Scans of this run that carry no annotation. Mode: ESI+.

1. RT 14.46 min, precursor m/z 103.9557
58.0654 (28), 60.0810 (40), 62.9293 (100)

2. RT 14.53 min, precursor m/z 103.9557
56.0495 (5), 58.0650 (29), 60.0806 (50), 62.9289 (100)

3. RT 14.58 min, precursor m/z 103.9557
58.0650 (37), 60.0806 (59), 62.9289 (100), 75.0283 (6)

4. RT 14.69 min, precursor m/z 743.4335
85.0292 (5), 93.0712 (7), 95.0869 (7), 97.0296 (3), 107.0871 (3), 109.1023 (3), 121.1026 (3), 147.1181 (4), 185.0431 (3), 192.0802 (5), 207.1398 (5), 243.0863 (5), 247.1337 (3), 281.1796 (5), 335.2621 (6), 465.2171 (100), 519.3016 (54), 555.5136 (3)

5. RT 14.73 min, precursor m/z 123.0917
53.0386 (2), 55.0542 (7), 65.0386 (2), 67.0415 (5), 67.0541 (5), 79.0541 (7), 80.0494 (3), 80.0575 (5), 81.0698 (8), 82.0650 (31), 95.0489 (2), 95.0855 (1), 108.0682 (2), 108.0761 (2), 123.0917 (100)

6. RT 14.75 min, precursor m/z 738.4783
91.0553 (32), 93.0710 (66), 95.0867 (40), 105.0712 (25), 107.0868 (27), 109.1026 (18), 119.0871 (22), 121.1028 (22), 133.1030 (18), 135.1188 (15), 147.1189 (51), 161.1348 (22), 171.1195 (39), 189.1303 (16), 207.1412 (29), 281.1798 (39), 335.2632 (100), 541.3975 (34)

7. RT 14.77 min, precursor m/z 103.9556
56.0497 (5), 58.0654 (32), 60.0810 (52), 62.9293 (100)

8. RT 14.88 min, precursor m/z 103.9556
56.0493 (7), 58.0650 (27), 60.0806 (63), 62.9289 (100)

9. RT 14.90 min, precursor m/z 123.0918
53.0385 (2), 54.0338 (1), 55.0541 (5), 65.0384 (3), 67.0415 (5), 67.0540 (5), 79.0541 (7), 80.0492 (2), 80.0574 (6), 81.0697 (7), 82.0650 (30), 94.0647 (1), 95.0494 (1), 108.0681 (2), 108.0761 (2), 123.0916 (100)

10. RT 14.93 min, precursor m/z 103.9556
56.0494 (6), 58.0650 (30), 60.0807 (68), 62.9289 (100)

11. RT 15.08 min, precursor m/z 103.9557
58.0650 (37), 60.0806 (77), 62.9289 (100), 68.0573 (5)

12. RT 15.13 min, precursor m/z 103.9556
56.0494 (5), 58.0651 (36), 60.0807 (71), 62.9289 (100)

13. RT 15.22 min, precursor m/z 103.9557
58.0650 (27), 60.0807 (55), 62.9289 (100)

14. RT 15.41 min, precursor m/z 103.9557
56.0495 (8), 58.0651 (32), 60.0807 (80), 62.9290 (100)

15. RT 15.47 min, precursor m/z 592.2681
95.0855 (3), 203.1792 (5), 336.7946 (3), 459.2174 (100), 460.2251 (24), 461.2307 (6), 473.2321 (4), 487.2498 (4), 491.2398 (9), 492.2505 (7), 504.2514 (5), 505.2176 (4), 517.2236 (6), 519.2394 (18), 532.2423 (9), 533.2538 (90), 577.2435 (7), 592.2667 (26)

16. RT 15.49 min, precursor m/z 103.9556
58.0655 (36), 60.0811 (85), 62.9293 (100)

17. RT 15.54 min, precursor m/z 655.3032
196.8989 (2), 466.8662 (2), 494.1525 (7), 495.1569 (41), 504.2551 (3), 505.2509 (6), 522.1334 (76), 523.1443 (4), 538.1754 (5), 549.2433 (2), 554.1591 (3), 565.2442 (3), 566.2509 (9), 567.2520 (56), 594.1709 (4), 595.1730 (100), 596.1628 (3)

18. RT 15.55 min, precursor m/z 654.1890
145.8573 (1), 260.9927 (1), 477.2681 (1), 494.1536 (23), 499.6553 (1), 504.2468 (10), 520.1312 (2), 521.1373 (12), 522.1406 (3), 522.2573 (7), 537.1686 (4), 548.2356 (3), 565.2445 (12), 566.1449 (2), 566.2480 (100), 594.1685 (34), 595.2834 (2), 608.2599 (2)

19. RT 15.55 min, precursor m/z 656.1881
250.0316 (4), 496.1535 (63), 523.1366 (32), 524.1499 (8), 539.1660 (9), 556.0475 (5), 568.2534 (17), 596.1694 (100)

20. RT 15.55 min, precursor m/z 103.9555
56.0495 (5), 58.0650 (37), 60.0806 (95), 62.9289 (100)

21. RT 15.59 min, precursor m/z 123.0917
53.0385 (2), 55.0541 (5), 65.0385 (1), 67.0415 (5), 67.0540 (3), 79.0541 (4), 80.0494 (3), 80.0574 (5), 81.0574 (1), 81.0697 (5), 82.0650 (30), 95.0489 (1), 96.0808 (1), 106.0650 (1), 107.0682 (1), 108.0680 (3), 108.0764 (2), 123.0916 (100)

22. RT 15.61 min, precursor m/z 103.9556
56.0493 (5), 58.0650 (34), 60.0807 (78), 62.9289 (100)

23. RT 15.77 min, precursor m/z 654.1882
164.1242 (3), 367.8372 (3), 452.9260 (2), 492.1003 (5), 494.1518 (70), 506.1205 (3), 520.1304 (7), 521.1356 (54), 522.1374 (18), 537.1694 (10), 542.1408 (3), 553.1601 (5), 566.1582 (5), 590.8082 (3), 594.0585 (5), 594.1678 (100), 654.1864 (5)

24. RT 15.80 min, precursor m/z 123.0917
53.0385 (2), 55.0541 (5), 65.0384 (2), 67.0415 (5), 67.0541 (3), 79.0541 (5), 80.0494 (2), 80.0574 (5), 81.0697 (4), 82.0650 (31), 95.0492 (1), 95.0851 (1), 96.0808 (1), 106.0649 (1), 107.0606 (1), 108.0679 (3), 108.0762 (1), 123.0915 (100)

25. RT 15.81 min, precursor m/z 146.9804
64.9270 (100), 79.0540 (4), 95.0490 (1), 105.9536 (13), 106.0649 (1), 123.9642 (6), 132.0682 (1)

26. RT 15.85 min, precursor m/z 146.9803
64.9275 (100), 79.0546 (3), 95.0497 (1), 105.9544 (13), 123.9652 (7), 132.0692 (1)

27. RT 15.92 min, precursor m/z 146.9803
64.9271 (100), 79.0541 (4), 95.0490 (1), 105.9537 (9), 106.0650 (1), 123.9643 (11), 132.0683 (1), 146.9805 (2)

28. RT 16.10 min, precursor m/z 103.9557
56.0494 (8), 58.0650 (27), 60.0806 (100), 62.9289 (85)

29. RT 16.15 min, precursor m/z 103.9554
58.0653 (31), 59.0732 (6), 60.0810 (100), 62.9293 (88)

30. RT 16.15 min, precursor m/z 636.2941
420.2303 (24), 433.2383 (6), 448.2594 (6), 449.2332 (5), 460.2256 (8), 474.2408 (7), 475.2124 (47), 476.2200 (10), 477.2278 (26), 492.2515 (8), 502.2348 (14), 503.2431 (58), 521.2196 (13), 535.2339 (7), 549.2852 (100), 559.2705 (6), 576.2700 (6), 577.2802 (37)

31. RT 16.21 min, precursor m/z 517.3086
76.0584 (3), 171.0207 (24), 199.0156 (14), 227.0830 (4), 255.0784 (10), 265.0639 (4), 293.0583 (38), 315.0870 (10), 321.1261 (6), 349.1201 (100), 402.7233 (4), 405.1836 (75)

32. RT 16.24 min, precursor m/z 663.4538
80.1044 (1), 84.0570 (1), 175.0385 (4), 203.1121 (2), 327.0771 (5), 340.1228 (2), 377.7246 (1), 383.1391 (14), 439.2026 (51), 495.2646 (100), 551.3271 (16), 663.4624 (9)

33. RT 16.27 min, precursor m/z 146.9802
64.9271 (100), 79.0541 (3), 95.0490 (1), 105.9537 (9), 106.0650 (1), 123.9644 (11), 132.0683 (1), 146.9806 (2)

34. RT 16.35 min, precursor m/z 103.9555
58.0650 (27), 59.0730 (5), 60.0806 (100), 62.9289 (66)

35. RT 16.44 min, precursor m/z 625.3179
278.2484 (6), 462.2363 (7), 563.2922 (25), 564.2929 (19), 565.2991 (94), 597.2875 (6), 625.3192 (100)

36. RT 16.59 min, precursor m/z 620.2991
459.2191 (100), 460.2272 (10), 461.2344 (8), 473.2349 (4), 487.2179 (7), 488.2562 (4), 491.2446 (3), 492.2554 (3), 501.2290 (4), 519.2410 (61), 533.2586 (6), 545.2559 (7), 560.2792 (13), 561.2869 (86), 577.2797 (4), 588.2736 (18), 605.2770 (11), 620.3005 (24)

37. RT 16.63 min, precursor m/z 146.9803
64.9271 (100), 79.0541 (4), 95.0491 (1), 105.9537 (8), 106.0650 (1), 123.9643 (11), 132.0682 (1), 146.9805 (2)

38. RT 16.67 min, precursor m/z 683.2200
494.1528 (6), 495.1575 (33), 496.1516 (3), 520.1331 (3), 521.1377 (8), 522.1330 (100), 523.1487 (6), 535.1521 (4), 536.1483 (2), 554.1613 (3), 563.1380 (1), 595.2078 (5), 608.1736 (6), 622.2012 (3), 623.2033 (41), 624.2030 (4), 651.1874 (3), 683.2156 (6)

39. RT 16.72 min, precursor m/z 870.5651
459.2165 (48), 460.2253 (23), 491.2400 (7), 492.2518 (17), 503.2422 (9), 505.2231 (9), 519.2380 (54), 520.2457 (13), 531.2377 (72), 532.2458 (10), 533.2536 (59), 548.2675 (7), 560.2411 (8), 577.2380 (7), 591.2587 (39), 592.2667 (100), 593.2744 (6), 870.5640 (5)

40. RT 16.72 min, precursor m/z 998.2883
149.0450 (36), 167.0555 (15), 221.0851 (10), 223.0643 (18), 225.0438 (27), 268.9788 (31), 281.0525 (36), 282.0524 (11), 285.0109 (100), 286.0111 (32), 299.0626 (65), 300.0633 (25), 341.0188 (34), 342.0204 (15), 355.0705 (65), 356.0705 (42), 359.0293 (72), 360.0293 (48)

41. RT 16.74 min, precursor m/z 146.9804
64.9271 (100), 79.0541 (4), 95.0491 (1), 105.9537 (13), 106.0650 (1), 123.9644 (6), 132.0684 (1)

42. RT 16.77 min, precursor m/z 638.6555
282.2804 (3), 309.3274 (24), 310.2806 (2), 310.3113 (100), 327.3376 (23), 338.3430 (3)

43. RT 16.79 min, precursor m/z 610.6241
159.1177 (2), 230.0699 (2), 281.2961 (25), 282.2799 (100), 299.3065 (26), 309.3273 (25), 310.3114 (96), 311.2974 (5), 327.3376 (21)

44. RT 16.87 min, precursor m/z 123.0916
53.0385 (2), 54.0418 (1), 55.0541 (5), 65.0384 (2), 67.0415 (4), 67.0541 (3), 79.0541 (5), 80.0492 (3), 80.0574 (7), 81.0697 (3), 82.0650 (33), 106.0649 (1), 107.0680 (1), 108.0682 (2), 108.0762 (3), 123.0915 (100)

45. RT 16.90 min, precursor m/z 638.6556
282.2814 (1), 309.3294 (25), 310.2487 (2), 310.2699 (2), 310.3133 (100), 327.3398 (21), 338.3441 (1)

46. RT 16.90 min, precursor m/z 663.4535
327.0785 (3), 383.1413 (12), 439.2037 (51), 495.2661 (100), 551.3290 (11), 567.5689 (1), 592.2673 (3), 603.3391 (2)

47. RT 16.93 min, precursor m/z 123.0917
53.0384 (2), 54.0419 (1), 55.0541 (6), 65.0385 (2), 67.0415 (5), 67.0540 (4), 79.0540 (5), 80.0492 (3), 80.0574 (7), 81.0697 (4), 82.0650 (29), 95.0488 (1), 96.0809 (1), 106.0648 (1), 107.0680 (1), 108.0680 (2), 108.0763 (3), 123.0915 (100)

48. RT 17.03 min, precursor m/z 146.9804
64.9271 (100), 79.0541 (4), 95.0491 (1), 105.9537 (13), 106.0650 (1), 123.9643 (6), 132.0683 (1)

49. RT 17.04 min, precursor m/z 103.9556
58.0651 (30), 59.0729 (7), 60.0806 (100), 62.9289 (48)

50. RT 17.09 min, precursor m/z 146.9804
64.9275 (100), 79.0546 (4), 95.0497 (1), 105.9544 (12), 106.0657 (1), 123.9652 (6), 132.0691 (2)

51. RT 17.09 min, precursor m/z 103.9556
58.0652 (24), 60.0807 (100), 62.9290 (37), 88.8734 (6)

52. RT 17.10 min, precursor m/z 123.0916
53.0386 (2), 54.0421 (1), 55.0541 (4), 65.0385 (2), 67.0415 (5), 67.0541 (2), 79.0541 (5), 80.0493 (2), 80.0575 (8), 81.0698 (3), 82.0650 (34), 96.0805 (1), 106.0651 (1), 107.0684 (1), 108.0684 (1), 108.0766 (2), 123.0916 (100)

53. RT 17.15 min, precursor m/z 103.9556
58.0650 (22), 59.0727 (7), 60.0807 (100), 62.9289 (36)

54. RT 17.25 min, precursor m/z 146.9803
64.9271 (100), 77.0383 (1), 79.0540 (5), 95.0490 (2), 105.9537 (13), 106.0649 (2), 123.9643 (6), 132.0682 (1)

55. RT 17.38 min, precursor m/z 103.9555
58.0650 (22), 59.0728 (6), 60.0806 (100), 62.9289 (37)

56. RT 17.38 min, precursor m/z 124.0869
63.0443 (3), 72.0828 (2), 83.0609 (19), 83.0690 (5), 100.0580 (2), 124.0878 (100)

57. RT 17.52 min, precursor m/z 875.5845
462.2293 (5), 533.2543 (4), 534.2559 (24), 535.2604 (50), 536.2620 (49), 537.2662 (20), 593.2743 (9), 594.2748 (35), 595.2797 (83), 596.2830 (100), 597.2866 (43), 760.6377 (4), 875.5894 (6)

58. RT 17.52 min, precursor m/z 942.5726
459.2190 (34), 460.2263 (16), 475.2139 (19), 492.2522 (16), 519.2384 (58), 520.2465 (19), 531.2390 (68), 533.2532 (39), 535.2342 (18), 547.2341 (25), 575.2290 (24), 579.2254 (45), 591.2585 (38), 592.2679 (100), 607.2555 (30), 608.2629 (80), 857.5236 (12), 870.5605 (23)

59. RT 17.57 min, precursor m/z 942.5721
459.2179 (27), 460.2257 (15), 475.2147 (19), 492.2505 (16), 519.2379 (52), 520.2460 (22), 531.2382 (62), 533.2531 (35), 535.2338 (22), 547.2329 (23), 549.2495 (13), 575.2288 (21), 579.2252 (41), 591.2579 (33), 592.2676 (100), 607.2542 (26), 608.2626 (74), 870.5632 (18)

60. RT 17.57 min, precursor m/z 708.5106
89.0607 (6), 101.0723 (14), 151.0511 (3), 332.3388 (3), 383.1464 (3), 439.2117 (13), 440.2148 (23), 495.2742 (49), 496.2780 (100), 551.3398 (14), 552.3420 (51), 608.4056 (9), 646.5669 (2)

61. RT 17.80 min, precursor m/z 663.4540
327.0785 (3), 383.1404 (13), 439.2029 (48), 495.2652 (100), 551.3273 (13), 663.4631 (2)

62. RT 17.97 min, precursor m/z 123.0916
53.0385 (2), 54.0417 (1), 55.0541 (5), 65.0384 (2), 67.0415 (5), 67.0541 (3), 69.9789 (1), 79.0541 (4), 80.0492 (2), 80.0574 (8), 81.0696 (3), 82.0650 (33), 89.0245 (1), 95.0854 (1), 106.0652 (1), 108.0682 (2), 108.0764 (3), 123.0915 (100)

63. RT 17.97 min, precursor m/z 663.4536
327.0781 (3), 383.1409 (14), 439.2034 (49), 495.2657 (100), 551.3278 (12)

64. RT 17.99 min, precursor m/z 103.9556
58.0650 (22), 60.0807 (100), 62.9289 (40), 73.0082 (5)

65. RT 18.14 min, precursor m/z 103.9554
58.0650 (23), 60.0806 (100), 62.9289 (54), 63.0074 (6)

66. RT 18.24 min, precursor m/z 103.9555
58.0650 (10), 59.0729 (2), 60.0807 (51), 62.9289 (100)

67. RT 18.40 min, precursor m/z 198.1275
55.0543 (9), 57.0700 (5), 62.9815 (17), 67.0540 (6), 68.0594 (6), 69.0696 (6), 72.0443 (6), 81.0695 (5), 83.0857 (7), 91.0539 (5), 96.0442 (8), 110.0598 (13), 183.1042 (9), 198.1278 (100)

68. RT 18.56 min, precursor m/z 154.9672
72.9370 (100), 90.9477 (35), 113.9637 (12)

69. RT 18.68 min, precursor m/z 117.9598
55.9344 (1), 58.0650 (100), 59.0728 (59), 59.9301 (6), 72.9370 (2), 76.9328 (12), 94.9434 (5)

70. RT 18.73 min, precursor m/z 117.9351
57.9347 (1), 58.0650 (100), 59.0728 (59), 59.9301 (8), 72.9369 (2), 76.9328 (16), 90.9475 (1), 94.9434 (8)

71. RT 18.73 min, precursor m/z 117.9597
55.9344 (1), 57.9348 (1), 58.0650 (100), 59.0728 (62), 59.9301 (7), 72.9370 (2), 76.9328 (14), 94.9435 (6)

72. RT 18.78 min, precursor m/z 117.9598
57.9347 (2), 58.0650 (100), 59.0728 (62), 59.9301 (8), 71.9292 (1), 72.9370 (2), 76.9328 (18), 94.9434 (8)

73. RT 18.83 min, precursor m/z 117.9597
57.9347 (2), 58.0650 (100), 59.0728 (65), 59.9301 (10), 72.9369 (2), 75.9453 (1), 76.9328 (19), 94.9434 (8)

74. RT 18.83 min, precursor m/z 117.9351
57.9347 (3), 58.0650 (100), 59.0728 (64), 59.9301 (10), 72.9370 (2), 76.9328 (21), 90.9476 (1), 94.9434 (10)

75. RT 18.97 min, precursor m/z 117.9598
57.9348 (3), 58.0651 (100), 59.0729 (65), 59.9302 (9), 72.9370 (2), 75.9453 (1), 76.9329 (18), 94.9435 (9)

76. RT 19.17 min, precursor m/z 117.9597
57.9347 (3), 58.0650 (100), 59.0728 (64), 59.9301 (8), 72.9370 (1), 75.9451 (1), 76.9328 (14), 94.9434 (7)

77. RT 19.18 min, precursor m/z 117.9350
57.9347 (3), 58.0650 (100), 59.0728 (63), 59.9301 (8), 72.9370 (1), 75.9451 (1), 76.9328 (14), 94.9434 (6)

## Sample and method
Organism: Piper
Instrument: Orbitrap ID-X
Preparation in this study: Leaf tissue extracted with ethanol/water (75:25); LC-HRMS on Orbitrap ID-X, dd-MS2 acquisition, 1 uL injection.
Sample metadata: material: leaf; method: LC-HRMS Orbitrap ID-X, dd-MS2, 1 uL injection; extract: ethanol/water 75:25
Study: Piper Plants LC-HRMS Screening
Repository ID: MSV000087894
